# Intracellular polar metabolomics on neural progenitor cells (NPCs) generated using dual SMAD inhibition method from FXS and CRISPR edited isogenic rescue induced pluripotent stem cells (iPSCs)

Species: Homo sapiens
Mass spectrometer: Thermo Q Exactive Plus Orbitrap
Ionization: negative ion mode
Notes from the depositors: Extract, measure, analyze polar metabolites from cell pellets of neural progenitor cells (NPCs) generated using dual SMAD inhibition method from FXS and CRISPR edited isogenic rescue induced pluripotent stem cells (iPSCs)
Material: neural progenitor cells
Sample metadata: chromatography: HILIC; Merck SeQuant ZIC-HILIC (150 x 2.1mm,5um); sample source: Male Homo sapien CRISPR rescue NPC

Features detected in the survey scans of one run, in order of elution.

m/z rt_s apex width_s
266.034 565 1.5e5 10
355.934 565 1.3e5 7
323.078 565 1.2e5 11
193.035 566 3.1e5 10
219.062 566 2.6e5 9
236.988 566 1.6e5 5
135.970 566 1.6e5 40
130.997 566 1.5e5 10
148.990 566 1.4e5 10
201.051 566 9.1e4 9
270.968 566 7.6e4 13
281.031 566 6.5e5 9
422.088 566 1.9e5 7
306.989 566 1.2e5 14
246.073 566 8.0e4 9
234.913 567 6.4e5 5
252.924 567 5.6e5 4
71.012 567 5.0e5 36
312.891 567 3.3e5 5
297.956 567 3.0e5 6
163.024 567 2.4e5 21
330.902 567 1.4e5 4
279.945 567 1.1e5 6
294.880 567 1.1e5 3
357.922 567 1.0e5 4
276.084 567 8.9e4 9
314.966 567 8.9e4 4
265.057 567 8.4e4 7
284.947 567 1.1e5 4
103.002 569 5.7e5 11
135.017 569 5.6e5 6
207.044 569 8.9e4 10
309.076 569 8.9e4 6
161.993 569 8.8e4 13
314.880 569 4.7e5 5
296.869 569 1.3e5 7
259.971 569 1.2e5 14
374.847 569 1.1e5 4
72.992 570 3.0e5 9
219.978 570 2.6e5 14
78.965 570 1.8e5 4
326.989 570 1.7e5 5
489.994 570 1.2e5 17
139.006 570 1.0e5 13
377.922 570 1.0e5 9
663.049 570 9.5e4 9
272.948 572 2.4e5 7
248.023 572 1.9e5 7
132.037 572 9.1e4 14
148.014 572 8.6e4 40
133.022 573 2.7e5 17
132.998 573 1.6e5 4
260.026 573 1.1e5 13
158.924 574 5.7e5 24
132.964 574 4.1e5 9
96.965 574 3.9e5 7
133.006 574 3.6e5 14
266.089 574 3.3e5 17
133.061 574 3.1e5 7
357.000 574 2.7e5 15
189.003 574 2.5e5 13
280.036 574 1.4e5 17
96.938 574 1.2e5 21
154.086 574 1.0e5 16
457.889 574 1.0e5 16
96.998 574 9.9e4 7
91.039 574 9.0e4 23
302.065 574 8.7e4 13
122.043 574 8.6e4 10
364.065 574 8.0e4 14
210.007 576 8.8e5 11
72.992 576 8.4e5 7
93.033 576 6.1e5 46
132.996 576 2.0e5 6
230.991 576 1.9e5 13
95.013 576 1.6e5 96
196.950 576 1.5e5 19
96.983 576 1.1e5 16
97.181 576 9.8e4 7
97.973 576 9.0e4 19
274.025 577 4.0e5 10
238.977 577 3.3e5 13
117.007 577 2.6e5 13
152.926 577 1.9e5 43
182.996 577 1.7e5 33
118.950 577 1.5e5 29
248.080 577 1.0e5 4
140.034 577 1.0e5 51
308.058 577 9.2e4 25
267.066 577 9.0e4 4
308.992 579 6.6e5 11
290.982 579 5.4e5 9
98.973 579 5.1e5 21
386.970 579 5.1e5 12
414.846 579 5.0e5 17
80.962 579 3.1e5 21
216.928 579 2.8e5 20
178.939 579 1.2e5 17
390.901 579 9.5e4 17
237.981 579 9.1e4 10
225.985 579 8.7e4 11
127.003 579 8.6e4 23
169.993 579 8.1e4 10
317.058 580 4.2e5 10
136.948 580 1.9e5 40
461.056 580 1.2e5 13
319.037 580 1.2e5 10
114.027 580 8.6e4 17
136.961 580 7.7e4 10
92.974 580 7.7e4 6
83.024 581 6.7e5 9
122.035 581 6.6e5 6
130.040 581 5.7e5 6
292.924 581 5.1e5 21
147.066 581 3.5e5 7
162.066 581 3.0e5 7
175.062 581 2.8e5 6
152.985 581 2.7e5 29
144.056 581 2.7e5 6
512.823 581 2.4e5 18
133.004 581 2.2e5 16
173.046 581 2.2e5 7
133.024 581 2.1e5 11
314.906 581 2.0e5 17
177.077 581 1.8e5 6
201.078 581 1.6e5 6
164.046 581 1.4e5 7
139.050 581 1.3e5 24
158.046 581 1.3e5 6
462.048 581 9.8e4 13
226.073 581 9.6e4 4
212.093 581 8.9e4 6
94.982 581 8.5e4 9
204.088 581 8.3e4 6
157.030 581 8.0e4 14
149.035 581 7.5e4 6
460.053 583 7.7e5 13
266.968 583 1.8e5 11
229.522 583 9.3e4 11
152.995 583 9.0e4 11
338.989 583 8.7e4 8
198.917 583 8.6e4 21
387.118 584 3.9e5 10
96.976 584 3.7e5 6
436.103 584 3.1e5 10
96.965 584 3.0e5 9
339.200 584 1.9e5 27
133.028 584 1.6e5 9
132.038 584 1.1e5 11
181.060 584 8.8e4 6
139.006 586 1.3e5 21
452.098 586 1.3e5 13
474.813 586 9.9e4 19
289.033 587 4.9e5 12
311.169 587 3.8e5 30
325.184 587 3.6e5 32
137.939 587 3.2e5 27
96.959 587 2.9e5 24
254.937 587 2.5e5 16
150.979 587 2.1e5 17
459.174 587 1.6e5 11
297.153 587 1.6e5 31
423.161 587 1.4e5 23
409.146 587 1.2e5 26
185.111 587 9.2e4 24
334.880 589 8.6e5 19
118.040 589 8.4e5 14
80.964 589 8.0e5 66
91.029 589 6.8e5 19
157.051 589 6.1e5 27
134.035 589 5.8e5 29
105.045 589 4.6e5 27
133.051 589 4.4e5 27
93.008 589 4.2e5 14
122.975 589 3.3e5 11
119.024 589 2.8e5 13
196.894 589 2.5e5 16
116.024 589 2.2e5 13
185.082 589 1.3e5 10
166.017 589 1.2e5 14
188.057 589 1.1e5 14
203.067 589 1.1e5 14
169.051 589 1.1e5 9
150.030 589 1.1e5 13
196.062 589 1.0e5 9
108.055 589 8.7e4 9
149.008 590 9.1e5 14
135.944 590 7.5e5 26
394.846 590 2.6e5 11
265.148 590 1.6e5 31
133.039 590 1.5e5 23
158.046 590 1.4e5 14
94.003 590 1.3e5 6
146.024 590 8.6e4 60
274.141 590 8.4e4 13
535.038 590 8.6e5 10
319.044 590 2.3e5 26
421.066 590 8.5e4 10
83.024 591 6.4e5 7
152.001 591 5.1e5 16
